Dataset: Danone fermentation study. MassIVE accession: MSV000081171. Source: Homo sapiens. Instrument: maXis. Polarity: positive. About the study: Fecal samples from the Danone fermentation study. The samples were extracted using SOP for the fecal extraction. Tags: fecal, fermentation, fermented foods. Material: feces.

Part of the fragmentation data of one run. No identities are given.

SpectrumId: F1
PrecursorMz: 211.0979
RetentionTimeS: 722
moz: [149.0599, 105.0330, 150.0629, 204.9814, 170.9137, 129.9258, 193.9259, 186.9342, 99.0806, 149.9896]
int: [100, 27, 13, 3, 3, 2, 2, 2, 2, 2]

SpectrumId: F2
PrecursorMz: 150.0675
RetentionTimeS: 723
moz: [105.0346, 106.0322, 77.0424, 122.0184, 121.0233, 131.9331, 139.9848, 132.0016, 135.1061, 95.0502, 105.0146, 121.9665]
int: [100, 29, 21, 17, 13, 13, 12, 10, 9, 8, 8, 7]

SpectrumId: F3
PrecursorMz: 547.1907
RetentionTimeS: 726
moz: [337.1037, 338.1051, 233.0790, 526.9948, 339.1183, 451.0448, 337.0553, 468.3768, 239.0020, 335.2451, 405.8551, 218.9529, 453.0294, 511.2819, 276.9410, 535.7197, 327.8817, 345.8844]
int: [100, 33, 22, 9, 6, 4, 3, 3, 3, 3, 3, 3, 3, 3, 3, 3, 2, 2]

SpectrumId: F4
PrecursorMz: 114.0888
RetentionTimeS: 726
moz: [114.0913, 90.9479, 108.9578, 97.9706, 90.0190, 101.9413, 100.9456]
int: [100, 86, 23, 10, 9, 9, 6]

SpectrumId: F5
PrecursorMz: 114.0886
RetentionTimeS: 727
moz: [90.9474, 114.0906, 108.9581, 100.9460, 102.0108, 91.9422]
int: [100, 98, 38, 34, 10, 5]

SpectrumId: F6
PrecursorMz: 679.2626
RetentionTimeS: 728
moz: [365.1366, 337.1063, 366.1385, 338.1117, 559.1496, 163.0773, 262.8830, 219.8974, 149.0567, 481.5521, 599.7067, 258.1432, 367.1409, 372.1579, 595.7475, 366.0531, 635.9987, 285.0645]
int: [100, 66, 35, 21, 9, 7, 6, 6, 5, 5, 5, 5, 5, 5, 5, 5, 5, 5]

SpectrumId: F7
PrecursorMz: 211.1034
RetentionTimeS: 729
moz: [149.0592, 105.0331, 150.0629, 204.9388, 85.0186, 93.0733, 157.9570, 158.9704]
int: [100, 33, 13, 4, 2, 2, 2, 2]

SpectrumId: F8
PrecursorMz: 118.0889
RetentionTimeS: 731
moz: [118.0866, 106.0168, 76.9313]
int: [100, 8, 4]

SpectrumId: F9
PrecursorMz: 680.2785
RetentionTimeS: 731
moz: [365.1363, 337.1021, 366.1387, 365.0934, 338.0994, 468.0844, 329.8380, 677.9670, 232.9282, 428.2947, 678.2054, 150.9833, 367.1445, 386.9819, 624.8135, 233.0797, 339.1174, 441.9030]
int: [100, 38, 24, 10, 6, 6, 5, 5, 5, 5, 4, 4, 4, 4, 4, 4, 4, 4]

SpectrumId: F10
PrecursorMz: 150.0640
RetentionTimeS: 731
moz: [105.0317, 150.0620, 135.1029, 136.1044, 127.0024, 140.0018, 95.0507, 132.0055, 122.0175]
int: [100, 65, 16, 9, 8, 7, 7, 7, 5]

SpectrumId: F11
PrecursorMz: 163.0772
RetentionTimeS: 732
moz: [163.0755, 105.0338, 91.0581, 106.0383, 149.0382, 116.9734, 77.0376, 143.9960, 118.9878, 106.0184, 117.9786, 145.0110, 122.0595]
int: [100, 52, 9, 8, 6, 6, 5, 4, 4, 4, 4, 4, 3]

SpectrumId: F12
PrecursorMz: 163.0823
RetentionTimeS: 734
moz: [105.0334, 131.9783, 117.9765, 126.9704, 127.0391, 95.0355, 160.9746, 106.9129]
int: [100, 19, 18, 16, 14, 12, 12, 11]

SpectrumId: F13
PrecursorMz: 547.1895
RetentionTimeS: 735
moz: [337.1041, 338.1085, 233.0807, 234.0818, 115.9587, 339.1111, 267.1010, 474.8749, 537.0202, 526.9955, 338.0743, 330.2585, 526.9454, 169.1187, 526.5177, 387.0196, 74.9291, 416.7992]
int: [100, 20, 13, 8, 5, 5, 4, 4, 4, 4, 4, 3, 3, 3, 3, 3, 3, 3]

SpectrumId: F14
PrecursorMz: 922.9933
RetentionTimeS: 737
moz: [789.9885, 677.9807, 565.9576, 321.9274, 678.9673, 545.9557, 175.9867, 247.9314, 453.9429, 319.9312, 675.9760, 790.9774, 451.9527, 339.9379, 342.9160, 245.9322, 655.9797, 433.9453]
int: [100, 65, 38, 35, 16, 15, 14, 14, 14, 12, 12, 12, 11, 10, 10, 9, 9, 8]

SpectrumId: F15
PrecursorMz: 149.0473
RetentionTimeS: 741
moz: [105.0327, 135.1057, 95.0478, 118.8973, 106.0461, 77.0363]
int: [100, 14, 10, 8, 7, 6]

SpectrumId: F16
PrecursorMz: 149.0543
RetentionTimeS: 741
moz: [105.0336, 131.9360, 95.0467, 132.0014, 83.0512, 146.9882, 134.0935, 135.1039]
int: [100, 11, 9, 8, 7, 7, 5, 5]

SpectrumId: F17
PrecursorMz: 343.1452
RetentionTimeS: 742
moz: [163.0751, 105.0322, 164.0791, 106.0329, 325.0960, 333.0197, 283.1590, 283.8698, 324.9054, 305.0195, 127.0753, 267.1751, 327.3531, 341.2302, 227.1733, 142.9392, 212.9269, 107.0415]
int: [100, 30, 13, 5, 4, 4, 4, 3, 3, 3, 3, 3, 3, 3, 3, 3, 3, 2]

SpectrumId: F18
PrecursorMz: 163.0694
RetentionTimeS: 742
moz: [105.0335, 135.9912, 116.9692, 132.9632, 136.9900]
int: [100, 17, 15, 14, 11]

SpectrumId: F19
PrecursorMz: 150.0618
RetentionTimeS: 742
moz: [105.0331, 150.0612, 135.1030, 106.0351, 95.0494, 144.9590, 105.0075, 122.0192, 126.9749, 122.1014]
int: [100, 71, 28, 25, 10, 9, 9, 8, 7, 7]

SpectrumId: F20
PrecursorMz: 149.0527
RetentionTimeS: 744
moz: [105.0332, 130.0106, 120.1630, 95.0531, 77.0371, 122.0991, 125.0299, 80.9946, 108.9891]
int: [100, 9, 8, 7, 6, 6, 6, 5, 5]

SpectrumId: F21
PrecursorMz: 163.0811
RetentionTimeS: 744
moz: [105.0303, 139.9911, 100.0755, 118.9656]
int: [100, 29, 22, 16]

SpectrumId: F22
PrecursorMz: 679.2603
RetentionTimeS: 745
moz: [365.1365, 337.1076, 366.1320, 338.1043, 407.0352, 467.9959, 337.0249, 525.8948, 302.8758, 614.7603, 169.0334, 364.8465, 635.3643, 452.9658, 234.0731, 529.9781, 143.0934, 350.9621]
int: [100, 29, 12, 12, 8, 7, 6, 6, 5, 5, 5, 5, 5, 5, 5, 5, 5, 5]

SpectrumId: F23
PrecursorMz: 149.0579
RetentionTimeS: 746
moz: [149.0587, 105.0329, 132.0026, 106.0365, 134.0942, 104.0085, 102.0534, 79.0002, 122.0166]
int: [100, 12, 4, 2, 1, 1, 1, 1, 1]

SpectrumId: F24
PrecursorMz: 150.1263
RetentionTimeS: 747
moz: [150.1274, 105.0331, 122.0201, 135.1037, 110.9541, 107.9507, 78.0423]
int: [100, 77, 13, 8, 7, 5, 5]

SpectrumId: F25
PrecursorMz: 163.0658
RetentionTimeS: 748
moz: [105.0329, 122.9956, 127.9719, 106.0335, 139.9796]
int: [100, 56, 46, 42, 32]

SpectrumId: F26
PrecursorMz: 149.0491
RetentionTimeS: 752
moz: [105.0332, 105.0064, 77.0260, 109.0615, 126.9679, 110.0064, 106.0345, 113.0671, 135.0965, 134.0973]
int: [100, 8, 7, 7, 7, 7, 6, 6, 5, 4]

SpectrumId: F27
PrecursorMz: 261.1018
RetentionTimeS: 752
moz: [105.0303, 254.9082, 210.9216, 136.9303, 131.0002, 193.0044, 242.8575, 247.0079, 238.9117, 155.0386, 172.9541, 197.0034, 207.0710]
int: [100, 35, 32, 30, 27, 26, 25, 25, 24, 23, 21, 20, 20]

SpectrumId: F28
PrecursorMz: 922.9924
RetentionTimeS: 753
moz: [789.9875, 677.9727, 247.9300, 321.9287, 565.9606, 453.9435, 790.9938, 545.9616, 245.9397, 566.9542, 229.9124, 675.9805, 451.9475, 543.9512, 678.9716, 248.9124, 339.9418, 657.9661]
int: [100, 78, 31, 23, 22, 20, 16, 15, 14, 13, 12, 11, 11, 11, 11, 11, 10, 10]

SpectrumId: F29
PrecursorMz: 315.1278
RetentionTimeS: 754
moz: [149.0593, 105.0334, 150.0633]
int: [100, 17, 11]

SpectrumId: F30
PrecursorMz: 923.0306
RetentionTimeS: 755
moz: [789.9917, 677.9791, 247.9333, 565.9556, 321.9290, 339.9365, 229.9191, 545.9625, 453.9499, 245.9377, 248.9144, 657.9665, 678.9786, 250.9105, 791.0012, 246.9194, 342.9168, 233.0733]
int: [100, 63, 32, 20, 18, 15, 15, 15, 13, 12, 11, 11, 11, 10, 10, 9, 8, 7]

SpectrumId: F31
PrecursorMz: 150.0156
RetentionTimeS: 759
moz: [105.0336, 135.1052, 134.0953, 99.0082, 80.9909, 76.0999, 122.0172, 107.0842, 90.8991]
int: [100, 18, 13, 11, 9, 8, 7, 6, 6]

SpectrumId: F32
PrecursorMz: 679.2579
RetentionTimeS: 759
moz: [365.1324, 337.1082, 366.1396, 365.0316, 227.9306, 365.1873, 365.8715, 467.8295, 622.9781, 644.8350, 286.0674, 633.0553, 238.9982, 548.6846, 565.5558, 588.7116, 614.9681, 649.7148]
int: [100, 76, 31, 13, 9, 8, 8, 7, 7, 7, 7, 7, 7, 7, 7, 7, 7, 7]

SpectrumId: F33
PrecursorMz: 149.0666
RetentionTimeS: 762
moz: [105.0324, 119.9694, 105.0073, 140.9453, 106.0090, 82.9773, 132.0036, 106.0379, 135.1045, 122.0920, 134.0971, 84.9583, 144.9785, 130.0065]
int: [100, 11, 8, 8, 7, 6, 6, 5, 5, 5, 5, 4, 4, 4]

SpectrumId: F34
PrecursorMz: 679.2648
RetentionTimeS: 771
moz: [365.1359, 337.1028, 366.1439, 338.1008, 574.9178, 569.1897, 427.1171, 261.0840, 586.9221, 533.1365, 266.9185, 592.8697, 360.9389, 572.9457, 101.0586, 267.0247, 460.8027, 391.0917]
int: [100, 74, 25, 11, 8, 7, 6, 6, 5, 5, 5, 5, 4, 4, 4, 4, 4, 4]

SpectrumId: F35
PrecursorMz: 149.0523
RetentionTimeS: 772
moz: [105.0336, 121.0984, 137.9524, 86.0170]
int: [100, 8, 8, 7]

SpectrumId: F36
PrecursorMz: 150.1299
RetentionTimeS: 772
moz: [150.1273, 105.0341, 119.0759, 139.9767, 122.0129, 106.0334, 132.0057, 135.1064, 99.0007, 134.0916, 133.0134]
int: [100, 69, 8, 6, 6, 5, 4, 4, 4, 4, 3]

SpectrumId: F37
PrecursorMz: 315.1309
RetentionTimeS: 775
moz: [149.0589, 150.0624, 105.0334, 295.1909]
int: [100, 14, 12, 2]

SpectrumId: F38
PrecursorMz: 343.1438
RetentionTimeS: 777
moz: [163.0745, 105.0339, 164.0800, 106.0353, 105.0090, 299.0364, 211.0612, 88.0392, 160.9811, 236.9794, 322.8671, 290.9584, 97.0513, 178.9961, 314.1335, 203.0107, 134.9714, 266.9995]
int: [100, 23, 14, 5, 5, 4, 4, 3, 3, 3, 3, 3, 3, 3, 3, 3, 2, 2]

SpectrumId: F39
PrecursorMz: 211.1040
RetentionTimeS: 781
moz: [149.0589, 105.0332, 150.0632, 106.0369, 148.0843, 182.1270, 77.0401, 193.9280, 95.0491, 130.0816, 164.9841]
int: [100, 37, 11, 3, 3, 2, 2, 2, 2, 2, 2]

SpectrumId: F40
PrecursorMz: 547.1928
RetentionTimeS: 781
moz: [337.1030, 338.1075, 233.0747, 234.0805, 105.0304, 336.1761, 475.2988, 290.8576, 392.8079, 513.9584]
int: [100, 22, 12, 4, 2, 2, 2, 2, 2, 2]
